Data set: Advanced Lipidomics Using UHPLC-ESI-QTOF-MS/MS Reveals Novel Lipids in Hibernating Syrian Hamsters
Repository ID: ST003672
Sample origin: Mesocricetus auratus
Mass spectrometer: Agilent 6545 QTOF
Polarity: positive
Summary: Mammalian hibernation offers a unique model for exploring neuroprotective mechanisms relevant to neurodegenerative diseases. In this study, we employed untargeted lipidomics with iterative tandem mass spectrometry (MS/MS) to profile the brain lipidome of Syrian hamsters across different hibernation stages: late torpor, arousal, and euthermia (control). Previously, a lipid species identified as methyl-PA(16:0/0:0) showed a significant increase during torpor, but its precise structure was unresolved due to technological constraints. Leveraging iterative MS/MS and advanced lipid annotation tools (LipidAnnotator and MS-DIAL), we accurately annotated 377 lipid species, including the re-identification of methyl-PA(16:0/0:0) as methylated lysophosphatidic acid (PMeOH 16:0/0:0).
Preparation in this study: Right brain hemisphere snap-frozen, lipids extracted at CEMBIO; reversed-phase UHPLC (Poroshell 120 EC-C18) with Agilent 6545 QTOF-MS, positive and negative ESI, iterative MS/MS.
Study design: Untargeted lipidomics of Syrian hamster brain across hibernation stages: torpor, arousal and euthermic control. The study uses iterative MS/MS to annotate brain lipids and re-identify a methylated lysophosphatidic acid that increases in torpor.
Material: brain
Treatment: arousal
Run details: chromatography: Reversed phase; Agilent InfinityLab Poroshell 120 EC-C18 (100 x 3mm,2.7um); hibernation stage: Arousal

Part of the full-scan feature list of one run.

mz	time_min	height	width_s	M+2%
856.584	7.28	3.3e3	7	17
1013.530	7.28	1.5e3	7	-
744.555	7.28	1.4e3	10	-
794.569	7.28	1.3e3	10	-
973.515	7.28	1.3e3	9	-
840.574	7.28	1.3e3	6	-
749.532	7.28	1.1e3	8	-
881.602	7.28	1.1e3	7	-
699.551	7.28	8.5e2	16	-
891.639	7.28	6.5e2	7	-
667.527	7.28	6.1e2	7	-
740.521	7.28	6.0e2	8	-
1201.480	7.28	5.5e2	5	-
262.981	7.28	5.4e2	47	-
226.988	7.28	5.0e2	8	-
875.499	7.28	4.7e2	7	-
598.486	7.30	3.5e3	6	-
771.515	7.30	2.8e3	9	21
383.330	7.30	2.0e3	8	-
672.537	7.30	1.9e3	8	-
651.534	7.30	1.7e3	7	-
766.559	7.30	1.7e3	5	-
410.435	7.30	1.0e3	61	-
465.388	7.30	7.3e2	31	-
228.195	7.30	5.9e2	105	-
386.380	7.30	5.6e2	14	-
718.536	7.30	5.3e2	5	-
170.118	7.30	5.2e2	13	-
878.601	7.30	4.9e2	8	-
604.403	7.30	4.6e2	5	-
381.316	7.31	1.9e3	8	-
385.346	7.31	1.2e3	6	-
803.571	7.31	8.1e2	9	-
823.552	7.31	6.6e2	6	-
186.994	7.31	5.9e2	22	-
324.229	7.31	5.6e2	61	-
620.466	7.31	5.2e2	6	-
272.945	7.31	4.6e2	50	-
544.457	7.33	2.4e3	10	-
728.519	7.33	1.5e3	9	-
